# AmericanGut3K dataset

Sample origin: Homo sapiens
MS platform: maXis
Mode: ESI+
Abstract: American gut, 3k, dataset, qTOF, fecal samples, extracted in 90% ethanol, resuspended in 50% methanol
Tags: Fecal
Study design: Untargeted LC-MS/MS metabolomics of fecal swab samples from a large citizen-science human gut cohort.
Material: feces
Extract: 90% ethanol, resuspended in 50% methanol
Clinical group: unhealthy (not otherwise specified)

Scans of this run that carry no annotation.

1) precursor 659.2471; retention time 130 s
intense (> 25 %) | 341.1180; 659.2497
moderate (5–25 %) | 342.1223
faint (≤ 5 %) | 199.9941; 202.8009; 229.1123; 251.0660; 279.0202; 308.0731; 328.0188; 424.0729; 497.8779; 597.8941; 638.8948

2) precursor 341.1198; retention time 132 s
intense (> 25 %) | 341.1191
moderate (5–25 %) | 132.0750; 133.0904; 160.1481; 177.0497; 205.1203; 229.1063; 239.0842; 245.0218; 279.9267; 292.8559; 323.3133; 324.0299; 339.2161

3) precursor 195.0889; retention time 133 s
intense (> 25 %) | 195.0877
moderate (5–25 %) | 82.9311; 89.0585; 123.0390; 124.0353; 135.0426; 136.8645; 138.0668; 170.9620; 180.0211
faint (≤ 5 %) | 117.0549; 118.9192

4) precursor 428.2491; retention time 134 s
intense (> 25 %) | 428.2488
moderate (5–25 %) | 95.0867; 140.0706; 188.1273; 202.1271; 219.0739; 219.1203; 219.9977; 232.1594; 268.9929; 327.2000; 357.0309; 411.0386; 426.1441

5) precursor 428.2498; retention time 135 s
intense (> 25 %) | 428.2463
moderate (5–25 %) | 133.0876; 169.0148; 203.1093; 237.0379; 262.8851; 277.1123; 339.1245; 357.0457; 382.0468; 382.2409; 384.9692; 401.1989; 426.1819

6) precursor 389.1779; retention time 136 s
intense (> 25 %) | 389.1779
moderate (5–25 %) | 82.8722; 154.0910; 191.0432; 192.0733; 195.0131; 245.0831; 297.0226; 307.1830; 309.2164; 371.1909; 377.0135
faint (≤ 5 %) | 151.1041; 185.1329

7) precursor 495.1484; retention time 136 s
intense (> 25 %) | 495.1543
moderate (5–25 %) | 149.0210; 175.1503; 198.1329; 226.9929; 238.0385; 243.1239; 269.0775; 293.0396; 303.0294; 309.1258; 340.1848; 407.2585; 421.1217

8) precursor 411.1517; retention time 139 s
intense (> 25 %) | 365.1445
moderate (5–25 %) | 117.0759; 152.0768; 189.0462; 220.0879; 251.0798; 277.0690; 277.1027; 303.1150; 306.0190; 320.3644; 321.1210; 331.0505; 366.1511

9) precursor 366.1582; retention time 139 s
intense (> 25 %) | 277.0847; 364.1667; 366.1623
moderate (5–25 %) | 111.0452; 169.0642; 236.0419; 237.0098; 296.7911; 300.0906; 307.1564; 327.0337; 347.2248; 356.9171; 361.4274

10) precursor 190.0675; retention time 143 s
intense (> 25 %) | 190.0673
moderate (5–25 %) | 126.0416; 135.1207; 139.0547; 147.8852; 161.0630; 163.0297; 165.9809; 172.9494; 181.0345; 182.0791
faint (≤ 5 %) | 112.0835; 147.0357; 148.0556

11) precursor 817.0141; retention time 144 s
intense (> 25 %) | 419.0033; 421.0013
moderate (5–25 %) | 238.9850; 416.9930; 417.9973; 420.0054; 422.0043; 422.9986
faint (≤ 5 %) | 221.0186; 240.9802; 415.9993; 418.4939; 423.9976; 615.9941

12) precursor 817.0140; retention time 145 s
intense (> 25 %) | 419.0025; 421.0005
moderate (5–25 %) | 221.0183; 238.9829; 416.9936; 417.9912; 420.0057; 422.0069; 422.9988
faint (≤ 5 %) | 223.0145; 240.9831; 416.0054; 417.4998; 617.0029

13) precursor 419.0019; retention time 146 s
intense (> 25 %) | 419.0034
moderate (5–25 %) | 85.0289; 163.0136; 165.0120; 183.0217; 198.9900; 200.9874; 202.9847; 221.0182; 238.9839; 240.9758; 318.0039; 326.9836; 416.9942

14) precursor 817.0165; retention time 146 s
intense (> 25 %) | 419.0035; 421.0008
moderate (5–25 %) | 221.0181; 238.9849; 416.9911; 420.0056; 422.0060; 422.9991
faint (≤ 5 %) | 226.9891; 239.9889; 415.9904; 417.9944; 418.9412; 616.9983

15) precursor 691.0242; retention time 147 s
intense (> 25 %) | 221.0178; 293.0135; 419.0031; 421.0020; 422.9962
moderate (5–25 %) | 203.0085; 223.0177; 238.9829; 271.0274; 294.0135; 295.0074; 326.9918; 420.0069; 422.0068

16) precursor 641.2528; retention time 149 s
intense (> 25 %) | 371.2271
moderate (5–25 %) | 89.0599; 133.0847; 156.0153; 177.1128; 271.0298; 372.2324
faint (≤ 5 %) | 131.0691; 175.0984; 227.0700; 327.2076; 372.1857; 373.2521; 639.2137

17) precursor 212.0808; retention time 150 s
intense (> 25 %) | 183.0789; 212.0817
moderate (5–25 %) | 139.0518; 161.0668
faint (≤ 5 %) | 133.0347; 145.0143; 148.0576; 159.0325; 159.0494; 161.0200; 163.0222; 174.0725; 190.0660; 207.0551

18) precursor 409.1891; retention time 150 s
intense (> 25 %) | 407.1887
moderate (5–25 %) | 349.1839; 409.1901

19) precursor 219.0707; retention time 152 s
intense (> 25 %) | 190.0673; 219.0694
moderate (5–25 %) | 139.0516; 146.0428; 148.0575; 161.0658; 168.0532
faint (≤ 5 %) | 126.0422; 133.0172; 155.0451; 181.0695; 186.9382; 195.0578; 212.9540

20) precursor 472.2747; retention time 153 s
intense (> 25 %) | 455.2497
moderate (5–25 %) | 89.0591; 111.0454; 125.0578; 133.0872; 305.1627; 456.2517; 472.2772
faint (≤ 5 %) | 87.0456; 175.1011; 177.1138; 199.0969; 221.1425; 457.2589

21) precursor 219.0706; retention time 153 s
intense (> 25 %) | 190.0670; 219.0716
moderate (5–25 %) | 103.0386; 139.0509; 155.0441; 161.0641; 162.0012; 163.0215; 168.0535; 172.1360; 172.9493; 177.9300; 181.0347; 217.1058

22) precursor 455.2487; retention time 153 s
intense (> 25 %) | 261.1272; 455.2550
moderate (5–25 %) | 83.0487; 89.0613; 100.0803; 131.0679; 133.0870; 173.0792; 175.0954; 177.1117; 305.1636; 351.1075; 412.2321; 453.2283

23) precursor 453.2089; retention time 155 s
intense (> 25 %) | 451.2159; 453.2080
faint (≤ 5 %) | 128.1651; 138.0644; 149.0122; 209.0855; 227.1043; 297.0536; 358.9830; 393.2029; 402.1307; 411.0013; 418.8700; 419.6780

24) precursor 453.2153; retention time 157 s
intense (> 25 %) | 451.2150
moderate (5–25 %) | 393.2100; 453.2151
faint (≤ 5 %) | 394.2135

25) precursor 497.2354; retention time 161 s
intense (> 25 %) | 495.2409; 497.2350
faint (≤ 5 %) | 125.0669; 148.1146; 241.2438; 293.1048; 389.1752; 405.0586; 437.2567; 453.1280; 455.2101; 493.6869; 495.1213; 495.1660

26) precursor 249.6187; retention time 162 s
intense (> 25 %) | 163.0275; 207.0537; 227.1056; 233.0695
moderate (5–25 %) | 89.0612; 139.0523; 145.0168; 161.0664; 181.0365; 183.0772; 189.0410; 205.0924; 218.1002; 225.0649

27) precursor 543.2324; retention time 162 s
intense (> 25 %) | 497.2268
moderate (5–25 %) | 189.0426; 207.0526; 233.0708; 251.0869; 277.0979; 498.2268; 501.2287; 541.2244; 541.3144
faint (≤ 5 %) | 163.0299; 321.1204; 540.2752; 541.2650

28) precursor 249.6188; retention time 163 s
intense (> 25 %) | 163.0294; 174.0750; 183.0807; 189.0443; 207.0542; 227.1046
moderate (5–25 %) | 145.0132; 161.0647; 181.0405; 182.0725; 187.0297; 205.0965; 231.1104; 233.0706

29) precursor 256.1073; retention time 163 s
intense (> 25 %) | 183.0761; 256.1059
moderate (5–25 %) | 145.0182; 159.0510; 159.0836; 161.0666; 174.0755; 177.0612; 191.1668; 196.0885; 205.0948; 207.0486; 227.1057; 236.1560

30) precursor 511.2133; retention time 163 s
intense (> 25 %) | 509.2196; 511.2132
moderate (5–25 %) | 451.2160
faint (≤ 5 %) | 393.2083; 452.2196
